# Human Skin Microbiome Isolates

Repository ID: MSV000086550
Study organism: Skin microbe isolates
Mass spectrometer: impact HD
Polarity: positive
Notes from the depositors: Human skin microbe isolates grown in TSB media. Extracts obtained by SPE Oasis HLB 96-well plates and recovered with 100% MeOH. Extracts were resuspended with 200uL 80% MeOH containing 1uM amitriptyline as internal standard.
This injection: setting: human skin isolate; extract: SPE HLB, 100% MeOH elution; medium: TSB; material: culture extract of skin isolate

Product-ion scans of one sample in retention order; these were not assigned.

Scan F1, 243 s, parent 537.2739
70.0295/27
84.0475/21
86.0278/10
86.0643/12
102.0251/8
110.0441/11
115.0567/7
120.0523/27
129.0748/49
130.9742/9
136.0489/36
143.0558/8
155.0556/19
166.0636/8
169.1098/49
171.0546/18
181.0766/10
181.1133/8
195.0900/9
197.1086/23
209.0737/8
215.1035/12
217.1170/23
226.1367/37
240.1174/16
241.1102/7
245.1118/15
246.1172/8
263.1245/100
264.1252/21
326.1594/18
371.1673/8
389.1776/12
389.2076/9
490.2455/8
535.3182/11

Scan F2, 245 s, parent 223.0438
71.9181/9
110.0417/16
112.9611/11
130.9747/21
148.9867/8
190.9804/51
191.9788/10
192.9760/8
196.9577/8
207.0126/63
208.9940/100
209.9925/15
210.1078/8

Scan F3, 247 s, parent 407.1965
70.0298/8
84.0126/2
103.0219/5
110.0441/4
116.0424/2
120.0516/7
123.0126/2
129.0752/9
130.9725/2
136.0483/7
148.9903/3
164.9604/3
166.0641/2
167.0639/2
171.0416/2
195.0643/2
197.1089/5
211.1229/5
217.1141/3
226.1364/3
231.1023/2
233.0775/2
263.0674/11
266.1466/3
274.1461/2
281.0759/2
309.0740/2
315.1622/2
350.1220/2
351.1307/19
352.1360/3
353.1387/2
371.1962/2
405.2215/2
405.2516/3
407.1964/100

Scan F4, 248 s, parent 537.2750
70.0294/69
84.0468/24
86.0631/22
110.0418/17
115.0581/14
116.0409/20
120.0526/39
127.0600/11
129.0749/41
136.0487/22
166.0623/20
169.1104/50
181.0750/20
189.0671/13
195.0918/18
197.1085/20
202.1003/10
209.0718/11
212.1171/11
217.1159/20
226.1370/61
229.1376/16
240.1167/32
258.1290/13
263.1228/100
264.1278/24
326.1594/29
360.1799/11
371.1692/11
372.1572/13
377.2116/10
389.1819/20
486.2368/11
511.7599/11
535.2822/16
535.3245/16

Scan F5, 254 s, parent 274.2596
70.0300/5
88.0431/9
102.0603/3
106.0566/8
110.0404/4
130.9767/3
148.9845/3
155.0577/2
179.0856/2
185.0799/2
191.0605/3
212.2200/2
218.0940/2
228.2091/2
230.2272/4
256.2465/19
257.2567/4
274.2594/100

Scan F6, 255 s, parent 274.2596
70.0281/3
88.0429/13
98.9449/2
102.0594/4
105.0396/6
106.0559/7
110.0428/3
117.0407/5
130.9733/5
136.0486/2
191.0626/2
230.2328/4
256.2480/25
274.2589/100

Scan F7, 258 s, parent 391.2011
84.0484/10
110.0425/15
120.0541/7
129.0755/24
130.9742/15
135.0910/6
136.0462/9
143.0948/6
148.9873/14
156.0531/7
195.0921/10
197.1074/6
211.1241/7
266.1419/6
310.1915/6
373.1763/5
389.2097/41
391.2007/100

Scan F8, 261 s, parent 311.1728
93.0373/4
97.0343/4
98.0279/4
105.0381/5
107.0168/5
107.0571/3
108.9978/4
110.0429/4
111.0151/15
120.0512/4
121.0745/7
123.0515/3
125.0305/6
130.9751/6
133.0724/3
135.0187/5
137.0704/5
147.0906/3
153.0303/27
163.0133/3
163.0899/6
167.0018/3
175.0532/3
181.0269/4
181.1005/15
191.0852/24
205.1407/3
209.0972/100
210.1012/10
211.1058/5
223.0344/5
225.0963/3
237.0936/13
250.2019/4
295.0471/3
309.1185/7

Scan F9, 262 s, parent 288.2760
70.0288/8
88.0444/17
106.0557/29
110.0413/5
113.0302/7
130.9732/9
134.9681/7
148.9852/5
270.2671/6
288.2761/100

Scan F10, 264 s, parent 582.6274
70.0291/23
84.0474/9
86.0643/8
110.0413/23
120.0531/21
127.0592/9
129.0761/25
130.9729/11
136.0510/11
150.9824/8
155.0523/7
166.0629/10
167.0589/8
169.1108/21
170.1120/7
171.0540/13
181.0734/8
183.1295/6
197.1065/18
214.1057/8
217.1158/15
226.1010/7
226.1374/11
227.0863/8
254.1347/7
263.1234/100
264.1312/11
266.1462/14
326.1585/16
371.6808/12
377.1831/8
437.1967/9
526.2399/8
558.0076/9
580.3405/7
580.7999/8

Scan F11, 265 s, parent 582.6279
70.0296/22
71.0340/7
84.0477/12
86.0280/15
86.0640/17
102.0255/10
110.0407/19
115.0599/14
120.0521/25
127.0606/10
129.0756/36
130.9740/11
136.0496/21
143.0544/15
155.0571/14
169.1094/30
170.1150/10
171.0526/8
181.0753/10
189.0714/7
197.1081/20
209.0700/8
217.1140/17
226.1381/18
227.0896/8
248.1334/8
263.1227/100
264.1331/12
266.1458/13
326.1576/8
377.1768/12
395.2014/9
421.2064/8
437.1902/10
486.2643/7
558.0146/14

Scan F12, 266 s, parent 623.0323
125.9644/4
269.9221/5
274.9178/4
287.9334/5
289.9296/7
290.9143/5
291.9250/5
329.9467/5
331.9427/15
333.9397/4
351.9496/10
353.9460/6
373.9562/5
393.9626/25
395.9596/6
413.9697/16
415.9657/14
455.9825/23
457.9783/7
475.9896/25
477.9852/45
478.9800/4
540.0036/100
541.0056/10
558.0141/35
623.0311/87

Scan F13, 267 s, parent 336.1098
84.0480/4
110.0405/7
130.9750/9
148.9869/9
265.0409/4
308.0824/7
336.1098/100

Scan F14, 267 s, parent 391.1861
120.0530/3
126.9950/2
147.0559/1
148.9872/1
154.9923/6
162.0788/2
165.0686/2
167.0287/2
170.9896/2
180.0367/1
181.0464/3
195.0258/3
195.0624/3
196.0392/2
197.1070/1
210.0517/3
211.0597/32
212.0656/4
213.0574/2
227.0549/7
279.0540/3
303.0915/3
318.1175/11
319.1155/3
335.1205/21
336.1241/7
337.1182/2
359.1579/42
360.1603/12
361.1624/3
374.1828/82
375.1846/25
376.1816/9
377.1828/1
389.2153/2
391.1854/100

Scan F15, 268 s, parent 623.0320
125.9645/4
269.9221/6
287.9338/4
289.9292/9
290.9148/5
291.9246/5
292.9107/4
309.9410/4
311.9355/5
329.9480/4
331.9423/14
333.9404/4
351.9506/10
352.9357/4
353.9448/5
373.9552/5
393.9630/27
395.9575/5
413.9696/15
415.9656/14
455.9821/22
457.9764/7
475.9893/24
477.9849/38
478.9828/4
540.0034/100
541.0062/8
558.0144/34
623.0316/82

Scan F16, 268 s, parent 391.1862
110.0413/2
120.0537/2
126.9939/5
129.0750/2
130.9739/3
147.0545/2
148.9883/2
153.0135/2
154.9927/7
165.0675/4
167.0301/2
170.9885/2
179.0314/2
181.0478/2
194.0541/2
195.0267/4
195.0648/3
209.0447/2
210.0504/4
211.0599/39
212.0644/3
227.0558/8
279.0524/2
303.0902/7
318.1180/13
319.1214/3
335.1201/23
336.1218/3
359.1589/46
360.1621/12
361.1584/2
374.1826/87
375.1856/28
376.1879/7
389.2092/3
391.1859/100

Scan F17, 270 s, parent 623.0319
125.9636/5
245.9201/4
269.9233/6
274.9188/4
287.9343/6
289.9292/8
290.9152/5
291.9258/4
311.9354/5
329.9454/4
331.9433/13
333.9394/4
349.9549/4
351.9508/11
352.9355/4
353.9454/6
373.9552/5
393.9629/26
395.9573/5
413.9691/17
415.9646/16
455.9822/21
457.9779/8
475.9887/23
477.9845/41
478.9792/4
540.0034/100
541.0065/10
558.0137/34
559.0157/4
623.0316/76

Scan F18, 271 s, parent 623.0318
125.9645/4
247.9174/4
269.9217/6
287.9342/6
289.9294/8
290.9138/5
291.9260/4
311.9348/4
329.9476/4
331.9427/14
333.9378/5
351.9498/11
352.9350/3
353.9457/6
373.9560/5
391.9680/4
393.9626/25
395.9585/5
413.9699/16
415.9646/15
455.9826/22
457.9769/6
475.9888/25
477.9848/39
540.0034/100
541.0054/9
558.0146/30
623.0318/73

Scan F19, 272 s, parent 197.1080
70.0294/49
72.0475/6
98.0290/45
98.9435/13
100.0456/11
111.9956/8
116.9573/8
120.9983/5
124.0848/44
124.9944/8
125.0433/6
126.0514/5
132.9283/7
136.0744/5
137.0447/5
141.1138/15
150.9437/7
153.0405/14
154.0490/100
169.1107/25
170.1107/6
197.1080/39

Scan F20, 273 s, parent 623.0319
269.9218/5
287.9346/4
289.9298/8
290.9135/5
291.9256/4
329.9461/4
331.9427/12
351.9502/8
353.9456/4
373.9547/5
393.9624/23
395.9585/4
413.9702/16
415.9648/13
455.9813/19
457.9767/7
475.9886/22
477.9847/37
540.0035/100
541.0060/10
558.0143/31
623.0319/89

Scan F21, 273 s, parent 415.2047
91.0225/5
103.0225/1
105.0403/1
107.0569/8
108.0609/1
111.0159/1
117.0434/2
119.0569/100
120.0606/11
130.9764/1
133.0380/2
135.0542/14
136.0574/2
171.0411/1

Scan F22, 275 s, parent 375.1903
126.9940/2
138.9954/3
149.0718/1
150.9973/1
153.0123/1
154.9917/5
162.0805/1
179.0308/10
180.0343/2
194.0551/2
195.0634/5
211.0594/19
212.0638/3
287.0965/3
302.1212/8
303.1250/2
315.1300/2
319.1243/11
320.1280/2
343.1623/70
344.1656/19
345.1628/5
358.1865/100
359.1896/28
360.1870/6
375.1897/96

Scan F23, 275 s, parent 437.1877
84.0470/2
110.0415/2
120.0526/1
129.0753/3
130.9746/1
195.0645/1
211.0592/1
303.1065/1
343.1620/2
358.1848/3
375.1906/9
376.1957/2
397.1722/100
398.1760/25
399.1725/5
400.1740/1
412.1767/2
412.6731/2
415.1834/18
416.1850/5
421.1815/4
421.6822/2
437.1864/61

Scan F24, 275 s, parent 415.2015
86.0635/4
91.0226/7
107.0557/13
116.0406/3
117.0400/3
119.0571/100
120.0588/11
129.0756/3
131.0464/2
133.0392/5
135.0535/11
136.0489/5
153.0741/2
169.1125/2
212.1252/2
266.1454/2
341.1473/3
375.1887/5

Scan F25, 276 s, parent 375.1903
126.9941/2
138.9954/2
149.0716/2
150.9966/1
153.0132/1
154.9920/5
162.0795/1
179.0308/11
180.0345/2
194.0558/2
195.0634/5
211.0598/18
212.0639/3
287.0961/4
302.1210/7
303.1242/2
315.1284/3
319.1248/11
320.1280/2
343.1626/72
344.1660/19
345.1625/4
358.1866/100
359.1901/27
360.1866/6
375.1899/90

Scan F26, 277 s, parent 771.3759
110.0420/1
375.1917/1
395.2118/1
397.1727/100
398.1761/30
399.1740/8
415.1834/20
416.1868/5
417.1797/2

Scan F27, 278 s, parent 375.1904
126.9935/3
138.9956/3
149.0708/2
153.0127/2
154.9917/5
155.9969/1
162.0814/1
179.0308/12
180.0349/2
194.0560/2
195.0626/6
197.0415/1
211.0596/20
212.0641/4
213.0568/1
287.0965/3
302.1207/8
303.1230/2
315.1301/3
319.1238/12
320.1273/3
343.1625/79
344.1660/23
345.1630/5
358.1870/100
359.1903/29
360.1866/7
375.1902/88

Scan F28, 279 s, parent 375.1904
70.0298/4
107.0202/3
112.9580/2
120.0530/3
126.9920/3
130.9759/4
133.0748/3
138.9963/2
148.9868/5
149.0720/3
153.0126/3
154.9922/4
162.0796/2
179.0321/14
180.0333/3
181.0318/2
194.0550/5
195.0645/7
211.0603/26
212.0607/4
213.0527/3
223.0316/3
287.0977/4
302.1200/6
303.1269/3
315.1343/5
319.1251/7
320.1288/4
343.1624/78
344.1657/21
345.1612/4
358.1863/100
359.1900/28
360.1852/6
361.1891/2
375.1894/87

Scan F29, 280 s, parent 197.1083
70.0306/41
72.0450/8
86.9418/5
98.0291/42
98.9444/17
100.0447/12
111.9970/4
116.9559/5
124.0856/18
130.9742/10
134.9692/5
137.0460/5
141.1134/9
153.0396/10
154.0488/100
155.0042/6
169.1101/16
180.0792/8
195.0907/7
197.1083/25

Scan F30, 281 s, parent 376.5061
70.0303/12
98.9483/9
110.0444/18
120.0511/12
129.0746/11
130.9751/46
148.9891/31
166.9991/9
211.0585/21
211.1267/13
223.0312/39
315.1855/7
318.2262/12
319.1226/10
343.1612/36
344.1629/15
345.1586/7
358.1876/100
359.1936/20
360.1821/7

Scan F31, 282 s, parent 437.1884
70.0298/13
84.0110/5
84.0467/8
102.0247/8
110.0407/8
115.0585/6
116.0410/4
119.0216/4
120.0516/12
129.0749/18
130.9731/5
136.0488/13
148.9891/7
167.0005/5
183.1256/11
205.0814/4
209.0716/6
211.1245/6
226.1404/6
229.1382/12
257.1040/4
263.1257/4
303.1107/15
395.1880/5
397.1736/6
435.2609/6
437.1887/100

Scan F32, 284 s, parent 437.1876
70.0286/11
84.0489/11
110.0422/35
119.0225/7
120.0540/15
129.0749/27
130.0808/7
136.0490/17
166.9961/8
183.1246/8
205.0207/6
226.1393/7
229.1368/10
245.1129/5
263.1232/7
274.1432/5
303.1101/9
326.1993/6
371.1969/7
377.1872/8
435.2642/7
437.1851/100

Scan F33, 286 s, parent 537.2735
70.0297/12
84.0471/6
86.0615/5
115.0582/4
116.0407/4
120.0530/5
127.0587/5
129.0759/14
130.9761/5
136.0490/8
169.1103/11
171.0565/4
181.0738/6
183.1274/4
197.1069/9
217.1123/6
226.1403/10
263.1228/35
264.1317/5
267.1409/5
371.1663/6
389.1792/7
405.1555/7
409.1808/6
423.1647/4
443.1696/11
444.1798/4
461.1829/100
462.1860/27
462.2507/4
463.1790/7
465.1790/4
479.1935/29
480.1964/7
535.2574/5
535.3154/5

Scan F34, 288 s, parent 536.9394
70.0304/11
84.0486/4
115.0551/3
116.0418/6
120.0513/6
129.0752/9
130.9751/3
136.0499/3
148.9867/3
166.0627/3
169.1112/14
181.0749/3
197.1082/4
209.0762/3
226.1362/13
240.1190/4
261.1094/3
263.1225/23
264.1278/5
326.1567/5
329.2010/3
369.1318/3
371.1642/4
387.1495/3
405.1496/6
423.1653/6
443.1736/17
444.1741/4
461.1820/100
462.1852/15
463.1852/7
479.1945/23
480.1961/7
484.2047/3
534.8437/3
535.3210/3

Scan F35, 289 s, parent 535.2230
70.0296/8
84.0467/6
110.0411/5
120.0529/5
127.0591/5
129.0750/15
136.0488/8
147.0540/5
148.9866/10
169.1101/16
171.0546/5
172.0572/4
189.0626/4
217.1146/8
226.1358/14
240.1164/5
258.1298/5
263.1248/19
269.1562/5
351.1195/6
371.1641/5
389.2141/5
405.1484/23
406.1607/6
423.1671/16
424.1653/5
443.1690/29
444.1749/7
461.1827/100
462.1855/14
463.1828/9
479.1943/22
480.1973/5
532.3665/6
533.3086/5
533.3775/15

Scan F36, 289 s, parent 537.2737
70.0298/12
84.0479/6
102.0248/4
104.0239/4
110.0416/4
115.0572/4
120.0542/17
129.0760/23
130.9780/4
136.0485/8
169.1122/18
181.1106/6
197.1059/5
217.1154/6
226.1097/4
226.1391/9
233.1165/5
240.1225/6
258.1276/4
263.1230/37
264.1283/9
369.1327/4
371.1681/8
376.1595/4
387.1520/5
389.1691/6
405.1584/6
443.1710/23
461.1828/100
462.1865/21
463.1882/12
479.1935/33
480.1942/4
502.2589/7
534.8395/4
537.2679/4

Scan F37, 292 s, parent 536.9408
70.0304/5
84.0463/5
86.0622/3
116.0394/4
120.0521/5
129.0763/18
130.0780/4
136.0506/7
166.0621/3
169.1090/7
197.1073/8
212.1289/3
217.1141/6
226.1390/5
240.1194/4
253.1073/4
263.1230/36
264.1284/5
369.1248/4
371.2026/3
373.1553/3
387.1443/4
389.1797/8
405.1487/8
423.1647/6
443.1712/31
444.1794/5
461.1828/100
462.1868/13
463.1813/10
479.1949/22
497.2704/4
502.2555/4
517.2114/4
534.3855/6
535.3863/3

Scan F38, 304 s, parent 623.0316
125.9639/5
245.9205/4
269.9225/5
287.9343/5
289.9293/8
290.9142/5
291.9257/4
311.9354/5
329.9488/5
331.9433/14
333.9386/5
351.9510/10
353.9460/4
373.9565/5
393.9628/25
395.9577/5
413.9696/18
415.9660/14
455.9828/21
457.9751/7
475.9898/25
477.9845/40
540.0034/100
541.0064/9
558.0148/34
623.0317/83

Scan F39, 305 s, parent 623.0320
125.9633/5
269.9224/7
287.9340/4
289.9298/7
290.9130/5
291.9257/5
309.9379/4
329.9471/4
331.9423/14
333.9390/5
351.9509/9
353.9455/5
373.9551/5
393.9633/24
395.9571/5
413.9698/14
415.9667/15
455.9821/22
457.9795/7
475.9896/23
477.9853/38
478.9814/4
540.0035/100
541.0051/8
558.0154/34
623.0314/80

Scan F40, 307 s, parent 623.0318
125.9632/4
245.9208/4
267.9267/4
269.9221/6
287.9337/4
289.9299/8
290.9133/5
291.9256/4
309.9406/4
311.9359/5
329.9475/5
331.9426/14
333.9389/5
351.9500/10
353.9467/6
373.9548/5
391.9672/4
393.9623/29
395.9590/4
413.9703/16
415.9663/15
455.9821/22
457.9769/7
475.9889/26
477.9847/42
478.9808/4
540.0038/100
541.0054/10
558.0151/34
623.0312/83
